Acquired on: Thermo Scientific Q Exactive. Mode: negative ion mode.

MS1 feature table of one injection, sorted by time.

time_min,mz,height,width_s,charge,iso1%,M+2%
2.78,250.993,2.4e5,6,-,-,-
2.78,188.075,2.3e5,3,-,-,-
2.78,349.203,2.3e5,3,-,-,-
2.79,503.207,6.9e5,4,-,-,-
2.79,183.066,6.0e5,5,-,-,-
2.79,666.534,5.9e5,4,-,-,-
2.79,376.270,5.7e5,3,-,-,-
2.79,223.134,4.7e5,4,-,-,-
2.79,330.273,4.7e5,5,-,-,-
2.79,80.940,4.6e5,2,-,-,-
2.79,415.139,4.5e5,4,-,-,-
2.79,137.024,3.1e5,2,-,-,-
2.79,697.570,3.0e5,2,-,-,-
2.79,97.450,1.4e5,5,-,-,-
2.79,547.294,6.9e5,5,-,-,-
2.79,283.115,3.2e5,2,-,-,-
2.79,419.211,1.9e5,3,-,-,-
2.79,100.933,1.9e5,5,-,-,-
2.80,468.159,3.9e5,5,-,-,-
2.80,294.985,1.7e5,2,-,-,-
2.80,407.257,3.9e5,4,-,-,-
2.80,363.264,3.6e5,5,-,-,-
2.80,451.205,2.8e5,4,-,-,-
2.80,329.190,2.8e5,4,-,-,-
2.80,195.139,2.3e5,3,-,-,-
2.80,772.507,2.1e5,4,-,-,-
2.80,280.236,2.0e5,3,-,-,-
2.80,315.254,2.0e5,9,-,-,-
2.81,255.360,4.3e5,3,-,-,-
2.81,519.202,2.6e5,5,-,-,-
2.81,299.044,2.5e5,3,-,-,-
2.81,122.975,2.5e5,2,-,-,-
2.81,253.144,1.6e5,6,-,-,-
2.81,297.243,7.1e5,5,1,21,-
2.81,264.625,5.2e5,5,-,-,-
2.81,112.971,3.1e5,9,-,-,-
2.81,393.300,2.4e5,3,-,-,-
2.81,283.413,2.2e5,2,-,-,-
2.81,283.155,2.2e5,5,-,-,-
2.81,403.190,1.6e5,3,-,-,-
2.82,432.303,8.1e5,6,-,-,-
2.82,488.247,8.0e5,5,1,35,-
2.82,449.174,6.6e5,4,1,26,-
2.82,743.472,5.3e5,4,-,-,-
2.82,371.281,5.1e5,5,-,-,-
2.82,451.305,4.3e5,7,-,-,-
2.82,771.505,4.2e5,4,-,-,-
2.82,298.046,3.2e5,3,-,-,-
2.82,550.245,3.1e5,3,-,-,-
2.82,78.941,3.1e5,4,-,-,-
2.82,453.203,3.0e5,4,-,-,-
2.82,198.113,1.9e5,2,-,-,-
2.82,486.231,1.7e5,3,-,-,-
2.82,243.123,1.6e5,5,-,-,-
2.82,417.057,8.5e5,3,-,-,-
2.82,129.092,7.3e5,6,-,-,-
2.82,390.055,5.6e5,3,-,-,-
2.82,277.155,3.4e5,4,-,-,-
2.82,470.728,2.3e5,3,-,-,-
2.82,483.251,1.7e5,2,-,-,-
2.82,230.996,1.7e5,2,-,-,-
2.82,496.124,1.6e5,2,-,-,-
2.82,110.024,1.5e5,5,-,-,-
2.82,473.545,1.5e5,3,-,-,-
2.82,827.400,1.5e5,3,-,-,-
2.82,359.207,1.3e5,3,-,-,-
2.83,315.057,2.9e5,3,-,-,-
2.83,133.066,1.9e5,3,-,-,-
2.83,199.134,1.6e5,6,-,-,-
2.83,472.885,1.5e5,4,-,-,-
2.83,487.401,1.3e5,2,-,-,-
2.83,414.200,5.2e5,5,-,-,-
2.83,175.024,4.7e5,5,-,-,-
2.83,429.195,3.4e5,8,-,-,-
2.83,457.185,3.4e5,3,-,-,-
2.83,260.034,2.7e5,3,-,-,-
2.83,744.476,2.7e5,3,-,-,-
2.83,384.148,1.9e5,3,-,-,-
2.83,459.369,1.7e5,2,-,-,-
2.83,803.493,1.6e5,3,-,-,-
2.83,304.614,1.4e5,2,-,-,-
2.84,417.040,6.5e5,3,-,-,-
2.84,461.347,5.6e5,5,-,-,-
2.84,403.269,4.2e5,5,-,-,-
2.84,478.226,4.1e5,5,-,-,-
2.84,448.217,4.0e5,5,-,-,-
2.84,390.040,3.8e5,3,-,-,-
2.84,333.228,3.7e5,5,-,-,-
2.84,455.220,2.5e5,4,-,-,-
2.84,351.146,2.3e5,2,-,-,-
2.84,157.050,2.2e5,6,-,-,-
2.84,409.272,1.7e5,4,-,-,-
2.84,116.050,1.7e5,7,-,-,-
2.84,233.154,1.6e5,2,-,-,-
2.84,118.030,1.5e5,3,-,-,-
2.84,365.196,1.4e5,10,-,-,-
2.84,313.119,3.8e5,6,-,-,-
2.84,495.119,3.7e5,4,-,-,-
2.84,299.259,2.6e5,5,-,-,-
2.84,80.894,2.6e5,6,-,-,-
2.84,239.129,1.9e5,3,-,-,-
2.84,154.947,1.5e5,6,-,-,-
2.85,265.074,7.9e5,39,-,-,-
2.85,85.029,3.4e5,7,-,-,-
2.85,577.374,2.0e5,10,-,-,-
2.85,190.007,1.8e5,2,-,-,-
2.85,542.315,1.7e5,3,-,-,-
2.85,491.266,1.3e5,6,-,-,-
2.85,640.904,1.3e5,4,-,-,-
2.85,570.309,1.2e5,3,-,-,-
2.85,374.045,3.6e5,7,-,-,-
2.85,505.187,3.1e5,6,1,43,-
2.85,453.221,2.8e5,4,-,-,-
2.85,459.202,1.9e5,5,-,-,-
2.85,137.986,1.8e5,4,-,-,-
2.85,264.073,1.8e5,6,-,-,-
2.85,155.071,1.7e5,8,-,-,-
2.85,194.905,1.6e5,3,-,-,-
2.85,486.253,1.4e5,1,-,-,-
2.85,356.157,1.2e5,2,-,-,-
2.85,196.994,1.2e5,6,-,-,-
2.85,457.227,1.2e5,3,-,-,-
2.85,99.926,1.1e5,8,-,-,-
2.86,434.320,5.4e5,5,-,-,-
2.86,76.970,4.3e5,10,-,-,-
2.86,460.216,4.0e5,5,-,-,-
2.86,533.218,3.5e5,4,-,-,-
2.86,462.232,3.4e5,6,-,-,-
2.86,492.278,2.3e5,5,-,-,-
2.86,162.056,2.1e5,5,-,-,-
2.86,626.387,2.1e5,4,-,-,-
2.86,300.987,2.1e5,3,-,-,-
2.86,467.103,2.0e5,3,-,-,-
2.86,447.204,1.9e5,6,-,-,-
2.86,404.274,1.5e5,5,-,-,-
2.86,325.201,1.4e5,3,-,-,-
2.86,494.126,1.2e5,2,-,-,-
2.86,149.009,3.8e5,2,-,-,-
2.86,174.059,2.8e5,5,-,-,-
2.86,448.065,1.9e5,2,-,-,-
2.86,485.248,1.8e5,5,2,85,-
2.86,373.296,1.8e5,4,-,-,-
2.86,281.139,1.7e5,8,-,-,-
2.86,479.338,1.6e5,5,-,-,-
2.86,282.252,1.5e5,2,-,-,-
2.86,209.118,1.3e5,7,-,-,-
2.86,640.403,1.3e5,3,-,-,-
2.87,144.045,8.3e5,3,-,-,-
2.87,313.238,7.5e5,5,-,-,-
2.87,264.631,3.8e5,5,-,-,-
2.87,331.191,3.4e5,6,-,-,-
2.87,227.129,2.7e5,7,-,-,-
2.87,180.842,2.0e5,4,-,-,-
2.87,121.014,1.5e5,4,-,-,-
2.87,79.957,1.5e5,2,-,-,-
2.87,512.636,1.4e5,3,-,-,-
2.87,327.181,1.3e5,11,-,-,-
2.87,431.032,1.3e5,4,-,-,-
2.87,503.338,1.3e5,4,-,-,-
2.87,473.551,1.2e5,3,-,-,-
2.87,271.155,1.2e5,8,-,-,-
2.87,473.750,1.2e5,4,-,-,-
2.87,445.185,5.9e5,5,-,-,-
2.87,446.202,5.6e5,5,-,-,-
2.87,490.263,4.2e5,7,-,-,-
2.87,135.971,3.9e5,10,-,-,-
2.87,681.377,3.6e5,5,1,44,-
2.87,178.844,2.2e5,4,-,-,-
2.87,375.042,2.2e5,4,-,-,-
2.87,361.223,2.1e5,8,-,-,-
2.87,926.470,1.9e5,2,-,-,-
2.87,464.246,1.9e5,8,1,48,-
2.87,465.103,1.8e5,4,-,-,-
2.87,449.219,1.6e5,3,-,-,-
2.87,626.889,1.5e5,2,-,-,-
2.87,217.012,1.3e5,15,-,-,-
2.87,83.014,1.2e5,3,-,-,-
2.87,385.178,1.1e5,2,-,-,-
2.87,297.280,1.1e5,2,-,-,-
2.87,359.046,1.1e5,6,-,-,-
2.88,215.015,2.9e5,16,-,-,-
2.88,136.040,2.6e5,7,-,-,-
2.88,215.165,1.7e5,3,-,-,-
2.88,113.024,1.5e5,7,-,-,-
2.88,187.097,1.2e5,12,-,-,-
2.88,273.030,1.2e5,2,-,-,-
2.88,401.161,1.1e5,2,-,-,-
2.88,351.145,1.0e5,3,-,-,-
2.89,270.617,5.5e5,6,-,-,-
2.89,186.103,4.6e5,10,1,12,-
2.89,474.255,2.0e5,6,-,-,-
2.89,314.242,1.9e5,4,-,-,-
2.89,343.131,1.4e5,4,-,-,-
2.89,149.060,1.3e5,8,-,-,-
2.89,511.892,1.1e5,3,-,-,-
2.89,463.260,1.1e5,4,-,-,-
2.89,513.918,5.0e5,4,-,-,-
2.89,185.118,2.0e5,6,-,-,-
2.89,99.045,1.8e5,9,-,-,-
2.89,155.027,1.2e5,1,-,-,-
